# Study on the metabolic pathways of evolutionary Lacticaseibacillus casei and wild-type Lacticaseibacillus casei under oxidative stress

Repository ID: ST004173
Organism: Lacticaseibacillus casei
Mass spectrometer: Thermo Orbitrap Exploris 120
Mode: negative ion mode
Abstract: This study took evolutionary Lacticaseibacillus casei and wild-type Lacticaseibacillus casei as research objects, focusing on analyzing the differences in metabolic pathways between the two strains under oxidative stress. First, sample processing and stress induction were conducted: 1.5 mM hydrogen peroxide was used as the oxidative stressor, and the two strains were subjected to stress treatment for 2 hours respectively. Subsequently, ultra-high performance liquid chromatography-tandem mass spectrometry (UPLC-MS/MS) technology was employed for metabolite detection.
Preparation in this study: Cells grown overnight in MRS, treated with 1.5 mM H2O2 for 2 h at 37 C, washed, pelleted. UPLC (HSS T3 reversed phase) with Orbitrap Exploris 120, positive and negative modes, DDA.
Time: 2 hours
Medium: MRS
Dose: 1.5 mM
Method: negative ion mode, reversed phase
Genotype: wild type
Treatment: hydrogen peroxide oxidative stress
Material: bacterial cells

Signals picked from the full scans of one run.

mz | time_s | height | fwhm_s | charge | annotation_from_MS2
89.0244 | 4 | 1.7e7 | 1 | - |
89.0244 | 5 | 1.7e7 | 2 | - |
88.9880 | 5 | 3.5e6 | 3 | - |
87.0087 | 7 | 4.0e6 | 2 | - | C3H3O3-
87.0087 | 8 | 4.3e6 | 1 | - | C3H3O3-
87.0087 | 12 | 4.2e6 | 7 | - | C3H3O3-
89.0244 | 13 | 1.7e7 | 3 | - |
89.0244 | 16 | 1.7e7 | 3 | - | C3H5O3-
87.0087 | 17 | 4.3e6 | 5 | - | C3H3O3-
89.0244 | 18 | 1.7e7 | 4 | - | C3H5O3-
88.9880 | 20 | 3.7e6 | 22 | - |
89.0244 | 22 | 1.4e7 | 2 | - |
87.0087 | 26 | 3.8e6 | 6 | - | C3H3O3-
89.0244 | 27 | 1.5e7 | 2 | - |
89.0244 | 28 | 1.7e7 | 2 | - |
89.0244 | 31 | 1.6e7 | 7 | - |
262.9301 | 31 | 3.6e6 | 3 | 1 |
402.9166 | 31 | 1.6e7 | 2 | 1 |
386.9391 | 31 | 9.5e6 | 2 | - |
516.8972 | 31 | 4.9e6 | 2 | 1 |
532.8746 | 31 | 4.4e6 | 2 | 1 |
387.9403 | 31 | 4.3e6 | 3 | - |
388.9365 | 31 | 4.1e6 | 3 | 1 |
272.9588 | 31 | 5.5e7 | 3 | 1 |
158.9786 | 31 | 3.8e7 | 3 | 1 |
288.9364 | 31 | 3.3e7 | 3 | 1 |
418.8939 | 31 | 7.4e6 | 2 | 1 |
174.9561 | 31 | 2.8e7 | 3 | 1 |
303.9119 | 31 | 1.1e7 | 2 | - |
304.9145 | 31 | 7.6e6 | 2 | - |
189.9316 | 31 | 3.9e6 | 3 | 1 |
319.8894 | 31 | 3.7e6 | 2 | - |
259.0786 | 32 | 9.4e6 | 1 | 1 |
373.0587 | 32 | 4.4e6 | 1 | 1 |
307.1511 | 32 | 1.0e7 | 2 | 1 | C12H23N2O7-
226.9660 | 33 | 9.4e6 | 1 | 1 |
242.9437 | 33 | 3.8e6 | 1 | - |
294.9534 | 33 | 5.0e6 | 2 | 1 |
362.9407 | 33 | 4.8e6 | 1 | 1 |
375.1385 | 33 | 3.9e6 | 3 | 1 |
